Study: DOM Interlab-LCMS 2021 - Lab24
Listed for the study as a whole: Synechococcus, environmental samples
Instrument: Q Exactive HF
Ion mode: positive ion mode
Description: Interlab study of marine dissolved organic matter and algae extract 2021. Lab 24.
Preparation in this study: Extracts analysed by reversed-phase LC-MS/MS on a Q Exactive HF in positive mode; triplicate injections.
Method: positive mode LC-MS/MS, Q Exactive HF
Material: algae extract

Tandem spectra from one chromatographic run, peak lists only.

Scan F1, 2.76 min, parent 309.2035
m/z (Th)|I(rel) [%]
67.9003|6
90.9765|9
112.1229|6
132.0526|6
163.9837|6
166.0530|13
168.0987|6
172.9798|9
180.0688|8
190.0128|7
219.0643|13
240.9191|8
261.8616|6
266.9820|6
309.2036|100

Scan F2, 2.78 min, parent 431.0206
m/z (Th)|I(rel) [%]
90.9766|12
143.1822|3
153.1167|3
158.9642|13
166.8597|3
170.8664|3
197.8432|3
226.9517|15
246.8055|3
270.2342|3
295.2790|3
304.1722|4
363.0332|100

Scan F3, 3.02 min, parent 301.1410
m/z (Th)|I(rel) [%]
53.9259|5
62.0474|5
72.0055|6
72.0472|5
77.1091|6
301.1411|100

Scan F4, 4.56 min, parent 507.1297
m/z (Th)|I(rel) [%]
51.0113|5
69.0381|6
95.9183|5
106.1054|5
117.0941|6
172.8202|6
228.2106|5
251.1012|7
277.0899|12
303.2249|5
304.1601|6
308.1941|6
439.1424|100

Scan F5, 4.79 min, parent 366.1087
m/z (Th)|I(rel) [%]
50.0641|5
54.0308|6
83.9766|6
89.9481|6
131.1415|6
151.8635|5
169.9934|5
201.7855|6
349.2331|7
366.1088|100

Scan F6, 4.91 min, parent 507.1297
m/z (Th)|I(rel) [%]
52.9778|6
61.9498|5
170.0125|6
216.2321|7
219.2618|17
277.0880|11
304.1657|9
439.1425|100
456.4906|6

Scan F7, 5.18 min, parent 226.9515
m/z (Th)|I(rel) [%]
68.0301|9
82.0433|8
83.9711|8
90.9767|100
96.0576|9
158.9641|20
163.0915|9
218.1169|27
218.1282|11
222.7490|10

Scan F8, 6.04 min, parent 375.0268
m/z (Th)|I(rel) [%]
79.0691|1
114.1173|2
143.0013|2
144.9811|2
161.0120|3
161.8139|2
162.9913|3
168.8935|2
182.9969|2
191.0228|3
201.0072|5
217.0376|2
219.0174|3
228.9691|2
264.9686|8
282.9795|32
296.9956|6
300.9900|29
304.1753|3
331.8639|2
357.0161|54
375.0269|100

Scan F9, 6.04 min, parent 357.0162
m/z (Th)|I(rel) [%]
71.9462|6
136.8893|5
143.0014|6
144.9807|6
149.0122|13
161.0123|13
162.9914|11
182.9973|6
191.0227|7
201.0071|17
217.0387|8
219.0179|7
240.9689|11
242.9839|6
264.9689|20
271.3001|5
282.9794|84
296.9956|26
300.9901|74
304.1646|5
310.0388|6
357.0160|100

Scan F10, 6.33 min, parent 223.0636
m/z (Th)|I(rel) [%]
107.0858|1
121.0285|2
123.0807|1
135.1170|1
139.0394|3
144.1175|1
148.9276|1
149.0235|100
149.0962|1
153.0910|2
163.1116|2
167.0340|2
177.0547|33
177.1637|1
205.0745|1
205.1590|1
217.1000|4
223.0635|12

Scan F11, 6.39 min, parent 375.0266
m/z (Th)|I(rel) [%]
118.1313|1
132.9450|1
143.0021|2
144.9805|1
149.0124|2
161.0127|2
182.9970|2
187.0273|1
191.0220|2
201.0071|3
217.0385|4
242.9848|2
246.9796|2
254.9852|2
264.9683|6
282.9796|35
296.9960|6
300.9903|28
304.1661|2
339.0074|1
357.0162|64
375.0269|100

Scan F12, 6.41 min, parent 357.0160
m/z (Th)|I(rel) [%]
143.0014|8
144.9807|8
149.0121|6
161.0120|7
162.9914|16
167.0222|5
182.9964|7
191.0226|8
198.9581|5
201.0070|20
215.8230|27
217.0384|5
240.9685|6
242.9839|5
246.9590|5
264.9689|24
282.9797|96
287.0070|6
296.9949|14
300.9902|76
304.1684|15
357.0160|100

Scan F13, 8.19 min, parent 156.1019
m/z (Th)|I(rel) [%]
55.0545|12
67.0543|16
68.0577|16
69.0700|25
82.0732|14
83.0855|59
84.0443|12
86.0965|22
93.0699|20
95.0856|17
96.0527|11
96.0889|22
97.0648|18
110.0965|28
110.1045|58
111.0805|74
121.0648|13
128.1070|63
138.0915|21
138.0995|20
139.0754|66
156.1022|100

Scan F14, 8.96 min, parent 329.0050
m/z (Th)|I(rel) [%]
98.9842|100
160.8596|3
174.9924|23
176.9895|11
234.9588|3
244.0230|3
249.1271|3
251.0005|5
252.9975|8
304.1646|4

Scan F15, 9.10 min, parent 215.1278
m/z (Th)|I(rel) [%]
57.0701|5
69.0700|6
71.0492|10
86.0601|5
95.0856|5
97.0649|8
101.0598|7
107.0857|5
109.1013|28
121.1013|13
123.0804|18
127.0755|5
127.1118|93
129.0548|5
133.1013|9
141.0549|5
151.1119|5
155.1066|6
174.9850|5
179.1069|16
197.1178|6
215.1259|100

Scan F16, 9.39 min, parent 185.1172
m/z (Th)|I(rel) [%]
55.0545|24
69.0700|70
83.0855|64
85.0648|22
93.0699|26
95.0856|24
97.0649|24
97.1012|46
107.0855|79
109.0648|22
109.1012|28
111.0804|26
121.1012|69
123.1168|23
125.0962|57
139.1118|62
149.0962|45
149.1326|60
161.9730|29
167.1067|100
167.1431|47
185.1158|61

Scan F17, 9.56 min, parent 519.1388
m/z (Th)|I(rel) [%]
91.0574|20
99.8993|6
150.1503|6
164.8291|6
167.0551|42
239.0953|10
281.0506|11
299.0618|100
344.9758|17
359.0287|13
401.8212|7
457.1058|6

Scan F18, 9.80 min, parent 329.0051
m/z (Th)|I(rel) [%]
64.8962|3
98.9843|100
99.0350|3
101.9222|3
116.9948|8
174.9925|21
176.9894|11
236.0845|2
247.8767|2
251.0011|4
252.9971|7
261.1662|3
284.7656|3

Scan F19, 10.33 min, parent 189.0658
m/z (Th)|I(rel) [%]
57.0701|28
59.0494|30
69.0699|22
87.0440|12
97.0649|18
107.0854|12
109.1012|18
111.0803|24
115.0390|13
115.0754|15
119.0855|16
125.0962|20
129.0910|14
133.0648|29
133.1014|15
143.0860|13
145.1012|13
160.9653|16
161.1325|12
171.1169|25
172.0392|20
189.0658|100

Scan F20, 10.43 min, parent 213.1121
m/z (Th)|I(rel) [%]
69.0700|18
83.0856|27
95.0856|10
97.1012|17
107.0855|25
111.0805|15
121.1012|32
123.0806|11
125.0961|11
135.0804|13
139.0754|13
139.1118|9
149.0962|95
151.1118|9
153.0911|16
167.1067|42
175.0968|10
177.0910|64
177.1637|12
195.1017|81
195.1380|17
213.1120|100

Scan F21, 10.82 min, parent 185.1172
m/z (Th)|I(rel) [%]
55.0546|36
69.0700|81
81.0700|26
83.0856|76
93.0700|26
95.0856|28
97.0649|37
97.1013|66
107.0856|86
109.0649|28
109.1012|36
111.0805|32
121.1013|89
123.1169|54
125.0598|49
125.0962|69
139.1118|72
149.0962|44
149.1326|66
167.1068|100
167.1431|55
185.1156|65

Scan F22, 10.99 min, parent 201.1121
m/z (Th)|I(rel) [%]
55.0545|33
57.0702|36
73.0649|16
81.0700|31
83.0492|25
89.0598|19
95.0856|40
101.0598|100
109.1012|34
111.0441|53
113.0962|20
123.0805|23
129.0546|93
137.0963|17
141.0910|26
147.0652|50
155.9747|49
156.9831|16
165.0912|19
177.9565|44
183.1015|28
201.1124|25

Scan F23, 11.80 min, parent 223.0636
m/z (Th)|I(rel) [%]
95.0856|2
107.0855|2
109.1010|2
121.0284|2
121.1012|3
135.1170|3
139.0390|3
145.1014|2
149.0234|100
149.0966|2
159.1169|2
163.1118|11
165.0909|1
167.0704|5
177.0547|38
177.1272|2
181.1223|3
192.1388|3
196.0242|3
205.0856|2
205.1228|3
223.0649|10

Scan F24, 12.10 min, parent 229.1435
m/z (Th)|I(rel) [%]
55.0545|13
57.0702|19
69.0699|10
71.0856|12
81.0699|10
83.0856|25
89.0598|20
95.0856|26
101.0598|15
109.0648|11
109.1014|19
111.0440|14
115.0755|10
123.0804|25
125.0961|12
129.0545|10
141.0912|32
147.0653|17
183.1384|17
193.1223|11
211.1330|11
229.1417|100

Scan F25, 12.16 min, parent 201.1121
m/z (Th)|I(rel) [%]
55.0546|23
57.0702|24
81.0700|25
95.0856|51
97.0649|44
101.0598|77
109.0649|21
109.1013|39
111.0441|33
113.0962|27
115.0755|22
123.0804|45
129.0547|55
137.0963|40
141.0910|20
147.0653|35
151.0754|21
155.1067|100
155.9749|32
177.9570|21
183.1015|36
201.1123|26

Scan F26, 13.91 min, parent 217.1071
m/z (Th)|I(rel) [%]
55.0545|5
69.0700|33
83.0491|7
83.0855|3
89.0597|16
95.0854|3
101.0597|9
107.0855|4
111.0441|42
111.1169|52
125.0960|3
129.0546|20
129.1275|6
147.0595|5
149.0390|4
155.0703|82
157.1782|3
165.0703|5
173.0810|100
189.0701|4
199.0892|18
199.0982|4

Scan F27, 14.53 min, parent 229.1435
m/z (Th)|I(rel) [%]
55.0546|48
57.0702|52
71.0856|51
83.0856|67
89.0598|68
95.0857|89
97.1013|35
101.0597|53
108.0446|40
109.1013|52
111.0442|36
115.0755|37
123.0806|63
129.0546|49
133.1013|38
141.0911|100
151.1118|35
155.1069|43
183.1380|61
184.1333|38
211.1330|50
229.1439|88

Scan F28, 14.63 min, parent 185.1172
m/z (Th)|I(rel) [%]
55.0545|36
57.0701|24
69.0700|78
81.0699|27
83.0855|82
85.0285|50
93.0700|43
95.0855|23
97.0648|29
97.1012|57
107.0855|78
109.1013|29
111.0804|28
121.1012|89
125.0597|21
125.0962|45
139.1118|88
149.0961|45
149.1325|59
167.1067|100
167.1431|42
185.1157|59

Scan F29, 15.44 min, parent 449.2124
m/z (Th)|I(rel) [%]
90.8883|2
91.0577|2
93.0701|2
170.0045|3
215.0668|3
218.0886|6
221.1154|2
223.0925|3
233.0761|10
247.0920|25
248.1654|2
249.0917|4
263.1076|9
265.1030|95
304.1738|3
337.1580|5
355.1709|3
365.1546|5
397.1803|71
415.1902|3
429.1731|4
429.2066|100

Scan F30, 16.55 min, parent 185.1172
m/z (Th)|I(rel) [%]
55.0545|32
57.0702|24
69.0700|80
81.0700|28
83.0856|66
93.0699|35
95.0856|25
97.0649|36
97.1013|69
107.0856|90
109.1013|32
111.0806|21
121.1012|67
123.1169|24
125.0598|19
125.0962|44
139.1118|71
149.0963|46
149.1326|62
167.1068|100
167.1430|51
185.1153|56

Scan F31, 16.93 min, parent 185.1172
m/z (Th)|I(rel) [%]
55.0545|29
57.0702|26
69.0700|100
81.0700|31
83.0855|79
93.0700|36
97.0648|32
97.1012|64
107.0855|92
109.1012|36
111.0441|71
111.0805|31
121.1012|80
123.1168|32
125.0962|56
139.1118|82
149.0961|57
149.1326|67
153.0910|76
167.1067|93
167.1431|49
185.1168|59

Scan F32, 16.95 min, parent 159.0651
m/z (Th)|I(rel) [%]
55.0546|10
57.0338|37
57.0702|10
67.0544|12
71.0492|16
81.0699|36
85.0649|10
89.0598|18
95.0493|10
95.0856|100
99.0442|16
99.0805|22
103.0753|13
105.0700|10
113.0961|26
117.0547|13
117.0700|10
123.0805|26
131.0857|16
141.0911|32
146.9615|9
159.0654|74

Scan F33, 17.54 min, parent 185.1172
m/z (Th)|I(rel) [%]
55.0546|33
57.0702|23
69.0700|47
79.0543|26
83.0855|52
85.0649|23
93.0700|36
97.1013|41
99.0441|34
107.0855|100
109.1013|23
111.0440|27
111.0805|23
121.1012|55
125.0961|39
135.0805|30
139.1119|46
149.0961|28
149.1326|40
167.1067|61
167.1431|36
185.1155|67

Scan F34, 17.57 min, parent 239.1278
m/z (Th)|I(rel) [%]
81.0336|18
81.0700|12
93.0700|55
95.0128|11
95.0492|10
95.0856|13
105.0700|16
119.0855|25
121.0647|15
133.1013|16
139.0755|52
143.0856|12
157.0862|26
161.0962|100
161.1327|9
165.1274|17
179.1071|9
189.0912|11
207.1017|73
221.1536|27
225.1123|19
239.1260|69

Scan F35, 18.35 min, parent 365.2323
m/z (Th)|I(rel) [%]
81.0699|7
95.0856|7
109.1012|8
119.0857|5
121.1010|7
133.1013|12
135.0803|7
145.1016|9
147.0806|7
147.1168|7
161.0963|17
175.1120|6
245.1902|17
273.1850|100
275.1199|21
281.0940|8
291.1956|11
293.2112|14
319.1464|6
321.1252|6
347.2217|48
365.2295|57

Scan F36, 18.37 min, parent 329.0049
m/z (Th)|I(rel) [%]
98.9842|100
116.9948|6
151.1117|2
174.9922|24
176.9893|11
216.7452|2
250.9999|3
252.9972|6
293.2114|2
304.1706|1

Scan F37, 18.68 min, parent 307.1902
m/z (Th)|I(rel) [%]
59.0494|29
99.0439|27
107.0854|14
115.1118|9
121.1014|11
123.0805|9
131.0859|10
133.1015|12
139.0757|9
149.0963|10
159.0807|19
163.1121|13
165.1277|9
173.1328|15
201.1274|25
215.1426|11
219.1383|18
247.1326|27
275.1644|17
275.2008|28
289.1800|32
307.1886|100

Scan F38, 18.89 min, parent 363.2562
m/z (Th)|I(rel) [%]
69.0698|37
81.0699|77
83.0856|37
93.0699|42
95.0855|45
97.1010|35
109.1013|100
121.1012|31
123.1169|40
127.1118|84
133.1013|58
147.1166|32
155.1068|68
173.1174|53
174.1205|40
177.2140|30
241.9459|30
245.2271|63
251.0470|45
263.2373|65
345.2436|62
363.2551|78

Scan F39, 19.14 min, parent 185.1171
m/z (Th)|I(rel) [%]
55.0545|21
57.0702|15
69.0700|45
81.0700|25
83.0855|37
93.0699|46
97.0285|39
97.0648|19
97.1012|36
107.0856|46
111.0441|19
113.0598|16
121.0648|23
121.1012|86
125.0962|22
131.0855|56
139.1118|41
149.0961|100
149.1326|34
167.1067|74
167.1431|29
185.1153|56

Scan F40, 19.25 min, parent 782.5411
m/z (Th)|I(rel) [%]
57.0702|2
68.9410|3
68.9428|3
79.0068|2
85.0285|2
99.0382|2
128.0075|2
134.0021|3
143.8658|2
290.2115|32
304.1615|4
304.1805|4
308.2213|19
313.2737|21
313.2936|3
364.2488|9
382.2589|18
384.2260|3
602.4790|3
620.4888|100
620.5482|4
782.5415|92

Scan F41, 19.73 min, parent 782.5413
m/z (Th)|I(rel) [%]
57.0701|3
68.9409|2
68.9429|3
71.0855|2
73.0285|2
85.0283|3
86.9461|3
86.9490|3
91.0388|2
95.0855|2
127.0394|2
155.1180|2
239.2370|2
257.2478|2
290.2114|35
308.2222|18
313.2734|20
364.2486|7
382.2584|17
620.4883|100
620.5488|2
782.5413|96

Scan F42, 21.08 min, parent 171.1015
m/z (Th)|I(rel) [%]
55.0546|31
57.0702|18
69.0700|100
81.0699|14
83.0856|64
93.0700|42
95.0856|26
97.0648|33
97.1012|31
99.0442|17
107.0855|49
109.1012|23
111.0442|19
111.0805|49
111.1169|15
125.0962|75
125.1327|46
135.0805|21
135.1169|51
153.0911|72
153.1274|56
171.1000|59

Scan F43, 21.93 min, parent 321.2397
m/z (Th)|I(rel) [%]
63.9047|3
82.0608|4
160.1645|4
289.1803|5
303.2294|8
304.1737|12
321.2401|100

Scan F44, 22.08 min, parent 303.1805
m/z (Th)|I(rel) [%]
76.9765|1
111.1164|1
121.0146|2
122.8317|1
153.0034|5
155.0190|13
171.0139|81
219.0869|3
221.1024|22
237.0973|61
285.1701|6
303.1801|100

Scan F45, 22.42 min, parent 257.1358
m/z (Th)|I(rel) [%]
56.9060|3
67.0544|3
67.0820|3
79.8885|3
81.0161|3
83.0855|3
95.0855|6
97.1010|6
109.1012|7
137.0957|3
179.1797|7
189.1637|4
207.1736|5
257.1360|100

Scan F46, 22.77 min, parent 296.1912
m/z (Th)|I(rel) [%]
50.0564|4
61.9945|4
89.0355|5
239.2132|5
269.1997|5
296.1916|100

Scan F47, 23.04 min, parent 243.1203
m/z (Th)|I(rel) [%]
53.0624|2
105.0373|3
215.0539|20
217.0036|4
229.1799|3
243.1205|100

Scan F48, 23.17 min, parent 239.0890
m/z (Th)|I(rel) [%]
76.9276|4
87.0118|4
189.8041|5
218.2456|6
218.2561|9
239.0894|100

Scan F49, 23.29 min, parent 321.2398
m/z (Th)|I(rel) [%]
54.0447|3
87.9044|4
102.0177|4
137.8605|4
148.1548|4
217.2698|10
304.1760|5
309.7241|3
321.2402|100

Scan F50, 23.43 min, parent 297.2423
m/z (Th)|I(rel) [%]
67.0544|10
79.0543|7
81.0700|19
93.0698|9
95.0855|17
107.0853|13
109.1012|18
121.1011|21
131.0857|7
135.1168|12
137.1321|7
149.0964|20
153.0909|9
163.1114|10
167.1072|8
181.1222|7
217.8144|10
219.2112|12
243.2108|13
261.2211|12
279.2319|35
297.2401|100

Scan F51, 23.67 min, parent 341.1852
m/z (Th)|I(rel) [%]
134.1063|4
207.1355|5
284.1521|4
305.2087|100
306.9005|4
317.8028|4
341.1855|37

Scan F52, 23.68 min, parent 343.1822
m/z (Th)|I(rel) [%]
71.9321|2
95.0855|2
185.1143|2
304.1668|3
305.2087|21
307.2245|100
343.1796|8

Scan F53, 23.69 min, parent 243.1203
m/z (Th)|I(rel) [%]
62.9015|3
84.9051|3
92.9938|3
216.1613|3
216.7485|13
243.1205|100

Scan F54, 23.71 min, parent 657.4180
m/z (Th)|I(rel) [%]
62.0228|3
73.0442|5
86.1203|3
115.8871|3
169.7902|3
304.1680|4
313.2735|4
352.3804|3
401.1781|11
497.3090|16
520.5049|3
599.1656|3
610.0952|3
618.1957|3
654.0078|3
657.4183|100

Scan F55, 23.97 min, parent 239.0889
m/z (Th)|I(rel) [%]
57.0592|4
163.0333|4
239.0891|100

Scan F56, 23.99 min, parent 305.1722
m/z (Th)|I(rel) [%]
83.9723|4
94.0877|4
185.1147|5
194.2392|4
219.8996|6
287.7427|3
305.1729|100

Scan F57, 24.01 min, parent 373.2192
m/z (Th)|I(rel) [%]
62.0386|4
89.8875|4
98.0671|6
117.9082|5
121.9594|5
176.9846|5
304.1587|14
304.1808|13
332.9706|5
365.6908|5
373.2195|100

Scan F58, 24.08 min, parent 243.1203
m/z (Th)|I(rel) [%]
57.8958|2
58.9556|3
61.9158|2
62.9380|2
88.9413|3
140.8595|3
178.8534|3
243.1205|100

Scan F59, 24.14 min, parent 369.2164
m/z (Th)|I(rel) [%]
79.8781|3
79.9720|3
150.0250|3
185.1135|4
248.1305|4
286.2862|3
302.9734|3
333.2400|100
344.0209|3
369.2172|14

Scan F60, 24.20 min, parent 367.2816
m/z (Th)|I(rel) [%]
53.0531|4
59.0495|6
101.8493|5
104.9273|5
153.0699|5
185.1153|10
190.9246|4
197.0599|16
215.2023|4
304.1646|9
367.2823|100

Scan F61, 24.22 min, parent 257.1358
m/z (Th)|I(rel) [%]
58.0548|2
169.1845|2
179.9509|3
196.8317|2
217.8468|6
257.1360|100

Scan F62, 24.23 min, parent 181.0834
m/z (Th)|I(rel) [%]
107.0855|34
119.0852|21
123.0805|22
135.1169|50
140.1040|22
163.1121|40
181.0840|100

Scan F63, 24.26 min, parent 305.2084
m/z (Th)|I(rel) [%]
54.0376|7
75.0490|6
77.9053|8
84.9994|6
91.9806|6
98.9016|8
103.9965|6
105.9124|7
248.9247|7
300.9033|7
305.2086|100
